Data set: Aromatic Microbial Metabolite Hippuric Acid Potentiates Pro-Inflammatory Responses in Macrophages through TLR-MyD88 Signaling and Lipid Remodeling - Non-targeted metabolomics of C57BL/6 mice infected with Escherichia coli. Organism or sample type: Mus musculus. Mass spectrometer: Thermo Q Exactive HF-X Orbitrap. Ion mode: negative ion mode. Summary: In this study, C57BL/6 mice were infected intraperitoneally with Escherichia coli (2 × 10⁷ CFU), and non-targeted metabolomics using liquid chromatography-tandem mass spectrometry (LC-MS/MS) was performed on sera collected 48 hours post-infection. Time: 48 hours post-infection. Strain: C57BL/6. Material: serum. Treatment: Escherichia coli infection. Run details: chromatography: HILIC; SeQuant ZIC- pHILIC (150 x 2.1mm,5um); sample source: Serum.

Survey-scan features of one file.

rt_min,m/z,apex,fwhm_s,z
7.47,144.975,2.1e5,72,-
7.47,288.145,2.1e5,11,-
7.47,252.884,1.7e5,23,-
7.49,179.056,7.8e5,7,-
7.51,211.001,3.2e6,9,1
7.51,165.019,4.3e5,19,-
7.51,399.116,2.7e5,11,-
7.51,230.103,2.3e5,10,-
7.51,384.967,2.1e5,8,-
7.51,341.147,2.1e5,10,-
7.51,96.985,1.9e5,95,-
7.53,91.022,2.7e6,50,-
7.53,194.906,2.0e6,19,-
7.53,272.883,4.4e5,26,-
7.53,195.906,2.6e5,40,-
7.55,138.020,3.2e6,14,-
7.55,149.045,1.5e6,9,1
7.55,116.928,9.2e5,10,-
7.55,379.030,4.2e5,8,-
7.55,303.058,4.1e5,8,-
7.57,219.176,3.5e6,14,-
7.57,168.024,3.0e6,5,-
7.57,168.078,1.1e6,7,1
7.57,246.098,3.3e5,18,-
7.57,190.051,3.2e5,12,-
7.57,94.982,3.1e5,8,-
7.57,333.069,2.4e5,10,-
7.59,101.061,1.6e6,26,-
7.59,167.024,3.6e5,11,1
7.61,343.078,6.0e5,10,1
7.61,378.109,3.0e5,10,-
7.61,259.013,1.9e5,26,-
7.62,115.076,1.7e6,25,-
7.62,215.033,1.2e6,6,-
7.62,266.947,2.4e5,15,-
7.62,213.077,1.8e5,15,-
7.64,357.032,1.0e6,9,1
7.64,168.018,9.9e5,12,1
7.64,359.048,7.1e5,15,1
7.64,240.052,6.7e5,15,1
7.64,189.003,6.5e5,11,-
7.64,336.047,6.2e5,10,-
7.64,124.015,5.1e5,12,-
7.64,377.059,4.1e5,15,1
7.64,83.763,2.2e5,11,-
7.64,197.022,1.7e5,11,-
7.64,83.764,1.7e5,11,-
7.66,195.811,3.3e6,10,-
7.66,199.805,2.1e6,7,-
7.66,162.839,1.9e6,10,-
7.66,160.842,1.9e6,10,-
7.66,179.056,1.8e6,7,-
7.66,231.155,1.3e6,6,-
7.66,185.013,9.2e5,10,-
7.66,359.099,8.7e5,10,1
7.66,167.017,6.1e5,12,-
7.66,164.836,6.1e5,8,-
7.66,235.083,3.9e5,8,-
7.66,166.013,3.5e5,14,-
7.66,257.819,3.2e5,10,-
7.66,187.073,2.4e5,8,-
7.66,167.039,1.7e5,8,-
7.68,138.020,3.1e6,8,-
7.68,87.045,1.2e6,9,-
7.68,167.018,4.4e5,10,-
7.68,276.055,2.5e5,10,-
7.68,167.004,1.9e5,9,-
7.70,101.061,1.5e6,18,-
7.70,96.977,7.3e5,157,-
7.70,132.868,6.0e5,7,-
7.70,255.822,3.9e5,8,-
7.70,134.865,3.3e5,8,-
7.70,136.863,1.8e5,8,-
7.72,217.030,6.4e5,12,-
7.72,187.109,6.2e5,11,1
7.72,123.902,3.3e5,55,-
7.72,154.018,2.4e5,11,-
7.72,367.106,2.1e5,10,-
7.72,167.016,2.0e5,17,-
7.72,347.085,2.0e5,10,-
7.74,172.958,1.6e6,14,-
7.74,245.114,1.1e6,12,1
7.76,179.056,3.1e6,7,1
7.76,231.155,2.3e6,9,1
7.76,76.970,1.3e6,10,-
7.76,101.024,1.2e6,15,-
7.76,95.980,1.1e6,95,-
7.76,222.098,7.9e5,11,1
7.76,283.030,2.5e5,16,-
7.76,315.070,2.2e5,9,-
7.77,195.051,1.6e6,3,-
7.77,87.045,1.2e6,6,-
7.77,157.037,1.1e6,3,-
7.77,248.060,4.8e5,12,-
7.77,361.007,4.8e5,16,-
7.77,131.046,1.8e5,10,-
7.79,87.009,2.0e6,16,1
7.79,172.958,1.7e6,6,-
7.79,350.228,2.1e5,8,-
7.81,219.176,3.3e6,6,-
7.81,245.043,2.2e6,10,1
7.81,116.928,9.1e5,16,-
7.81,147.041,4.8e5,10,-
7.81,391.155,4.2e5,10,1
7.81,401.182,2.3e5,9,-
7.81,202.049,2.0e5,9,-
7.83,194.906,1.5e6,16,-
7.83,245.053,7.7e5,10,-
7.83,373.035,1.8e5,12,-
7.85,157.123,1.8e6,82,-
7.85,354.032,4.4e5,8,-
7.85,189.091,3.4e5,8,-
7.85,228.088,2.6e5,24,-
7.85,364.059,2.5e5,9,-
7.87,191.020,1.6e6,20,-
7.87,115.076,1.6e6,16,-
7.87,147.030,1.5e6,20,-
7.87,87.045,1.2e6,8,-
7.87,416.143,9.4e5,16,1
7.87,360.093,3.7e5,9,1
7.87,193.014,3.1e5,8,-
7.87,171.066,2.7e5,41,-
7.87,327.198,1.9e5,9,-
7.87,184.062,1.8e5,85,-
7.89,97.004,1.5e6,6,-
7.89,338.111,2.8e5,7,-
7.89,116.035,2.6e5,16,-
7.89,203.104,2.5e5,30,-
7.89,348.138,1.8e5,9,-
7.91,76.970,1.2e6,5,-
7.91,363.080,3.2e5,11,-
7.91,370.120,3.1e5,11,-
7.91,157.032,2.0e5,11,-
7.93,138.020,3.2e6,15,-
7.93,345.040,1.8e5,10,-
7.94,114.031,2.6e6,8,-
7.94,376.006,6.0e5,17,-
7.94,298.028,5.6e5,17,-
7.94,454.980,4.4e5,16,-
7.94,321.083,2.9e5,11,-
7.94,378.999,1.9e5,15,-
7.96,158.040,1.9e6,5,1
7.96,399.095,1.3e6,9,1
7.96,177.040,4.4e5,11,-
7.96,398.099,2.9e5,10,-
7.96,375.077,2.2e5,12,-
7.98,91.022,2.6e6,36,-
7.98,299.025,2.3e6,17,1
7.98,158.034,6.0e5,12,-
7.98,157.033,3.9e5,12,-
8.00,337.063,3.2e6,12,1
8.00,377.002,2.6e6,17,1
8.00,315.081,2.5e6,10,1
8.00,143.108,2.0e6,68,-
8.00,97.004,1.8e6,9,-
8.00,368.125,1.6e6,15,1
8.00,75.009,1.2e6,31,-
8.00,395.013,7.9e5,18,1
8.00,336.899,6.1e5,35,-
8.00,548.151,4.2e5,12,1
8.00,157.034,3.5e5,7,-
8.00,353.095,3.0e5,10,-
8.00,517.089,2.7e5,9,-
8.00,157.040,2.6e5,9,-
8.00,156.946,2.5e5,15,-
8.00,353.037,2.3e5,10,-
8.00,394.016,2.3e5,19,-
8.00,772.208,2.0e5,10,1
8.00,391.110,1.8e5,10,-
8.00,335.902,1.6e5,36,-
8.02,87.045,1.2e6,7,1
8.02,385.116,7.2e5,10,1
8.02,195.056,5.5e5,15,-
8.02,369.016,2.3e5,18,-
8.02,384.120,2.2e5,10,-
8.02,206.049,1.8e5,15,-
8.04,396.865,2.2e5,25,-
8.04,257.078,2.0e5,11,-
8.06,363.023,6.1e5,11,-
8.06,179.019,2.6e5,19,-
8.06,307.094,1.7e5,9,-
8.06,332.125,1.7e5,11,-
8.06,362.027,1.7e5,12,-
8.08,181.072,2.4e6,12,1
8.08,259.119,1.7e5,10,-
8.09,173.093,1.6e6,10,1
8.09,102.056,1.6e6,12,1
8.09,115.076,1.5e6,26,-
8.09,208.935,4.5e5,22,-
8.09,210.932,2.1e5,10,-
8.11,191.020,1.9e6,5,-
8.11,147.030,1.7e6,10,-
8.11,182.032,2.6e5,14,-
8.11,488.125,2.2e5,10,-
8.13,211.001,2.6e5,11,-
8.13,213.077,2.4e5,12,-
8.13,270.977,2.0e5,16,-
8.15,172.958,2.3e6,6,-
8.15,194.906,1.7e6,22,-
8.15,170.046,2.4e5,10,-
